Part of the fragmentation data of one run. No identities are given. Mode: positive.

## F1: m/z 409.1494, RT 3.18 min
Peak m/z       rel_int (%)
-----------------------------
331.1288       26.8
335.1240       21.1
345.0974       15.4
345.1406       25.0
349.1405       36.8
359.1249       33.2
363.1135       17.5
363.1579       41.4
373.1373       28.0
377.1366       59.6
391.1119       19.7
391.1520       100.0
391.1893       19.7
392.1308       15.1

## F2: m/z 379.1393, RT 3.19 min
Peak m/z       rel_int (%)
-----------------------------
305.1121       14.6
315.1292       15.3
319.1288       31.2
333.1417       37.8
335.1603       15.7
343.1255       15.3
347.1228       39.5
347.1606       15.7
351.1565       15.7
360.1450       14.4
360.1821       14.7
361.1392       100.0
361.1769       30.5
362.1235       14.8

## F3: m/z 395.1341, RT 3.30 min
Peak m/z       rel_int (%)
-----------------------------
289.1046       7.8
317.1101       11.2
321.1447       9.2
331.1245       9.2
335.1224       20.1
335.1606       7.6
345.1076       8.0
349.1383       22.7
359.1195       11.2
363.1193       21.9
363.1560       12.9
377.1326       40.8
377.1727       22.9
395.1383       100.0

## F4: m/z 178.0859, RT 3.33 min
Peak m/z       rel_int (%)
-----------------------------
160.0752       100.0

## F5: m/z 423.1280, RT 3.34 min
Peak m/z       rel_int (%)
-----------------------------
114.0545       23.6
192.1015       30.4
340.1888       17.3
358.2003       19.5
368.1843       31.9
369.1895       13.1
376.2116       27.1
386.1952       56.5
387.1973       18.8
391.1895       14.4
404.2065       64.7
405.1681       25.8
405.2110       19.7
423.1227       100.0

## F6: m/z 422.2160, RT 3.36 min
Peak m/z       rel_int (%)
-----------------------------
316.1187       28.2
344.1158       33.5
348.1058       21.2
358.1303       42.3
362.1214       43.4
372.1067       23.1
376.1431       65.2
386.1223       30.2
386.1555       26.1
390.1182       46.1
390.1686       28.5
404.1298       100.0
404.1784       58.5
404.2100       22.1

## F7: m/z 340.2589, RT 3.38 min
Peak m/z       rel_int (%)
-----------------------------
114.0908       2.4
209.1642       15.2
226.1907       2.3
227.1747       16.9
322.1313       2.6
322.2010       2.0
322.2148       2.5
322.2479       100.0
323.2514       11.1
340.2607       95.1

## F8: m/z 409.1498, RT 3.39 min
Peak m/z       rel_int (%)
-----------------------------
331.1272       12.5
335.1250       10.2
345.1414       9.8
346.1267       6.6
349.1400       17.2
359.1243       9.1
363.1175       6.6
363.1557       18.2
373.1361       12.2
377.1357       25.8
377.1726       7.7
391.1502       40.7
391.1890       14.1
409.1551       100.0

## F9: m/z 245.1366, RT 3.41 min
Peak m/z       rel_int (%)
-----------------------------
157.1010       0.9
185.0583       0.7
185.0952       1.4
189.0900       0.8
199.0743       1.3
199.1104       2.0
203.0680       0.7
203.1051       1.0
217.0857       1.4
217.0990       0.8
217.1226       0.9
227.0702       0.7
227.1036       1.4
245.1350       100.0

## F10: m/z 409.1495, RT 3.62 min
Peak m/z       rel_int (%)
-----------------------------
331.1266       10.3
335.1239       10.5
345.1420       10.0
347.1613       6.7
349.1396       17.2
359.1240       7.1
363.1560       16.3
364.1368       6.2
373.1376       9.2
377.1349       24.9
377.1717       7.6
391.1483       31.3
391.1938       11.6
409.1534       100.0

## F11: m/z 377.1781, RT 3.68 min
Peak m/z       rel_int (%)
-----------------------------
313.1117       1.6
316.1200       1.8
317.1133       2.5
317.1501       3.4
331.1273       3.8
331.1613       3.3
333.1837       1.6
345.1142       3.3
345.1397       3.6
349.1416       1.8
359.1213       4.5
359.1598       8.3
360.1421       2.0
377.1758       100.0

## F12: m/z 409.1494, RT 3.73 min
Peak m/z       rel_int (%)
-----------------------------
303.1296       5.6
331.1285       9.1
335.1245       8.6
345.1403       7.2
349.1384       13.7
359.1220       7.0
363.1573       12.4
364.1403       5.5
373.1337       7.8
377.1330       19.5
377.1717       5.5
391.1468       24.6
391.1936       9.0
409.1508       100.0

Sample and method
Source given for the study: environmental samples
Mass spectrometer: Q Exactive
Study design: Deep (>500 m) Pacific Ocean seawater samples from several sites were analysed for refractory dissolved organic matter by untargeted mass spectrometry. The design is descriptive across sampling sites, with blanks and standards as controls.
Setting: GOSHIP cruise, Pacific, deep water (>500 m)
Material: deep seawater dissolved organic matter
Data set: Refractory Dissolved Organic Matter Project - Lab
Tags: dissolved organic matter
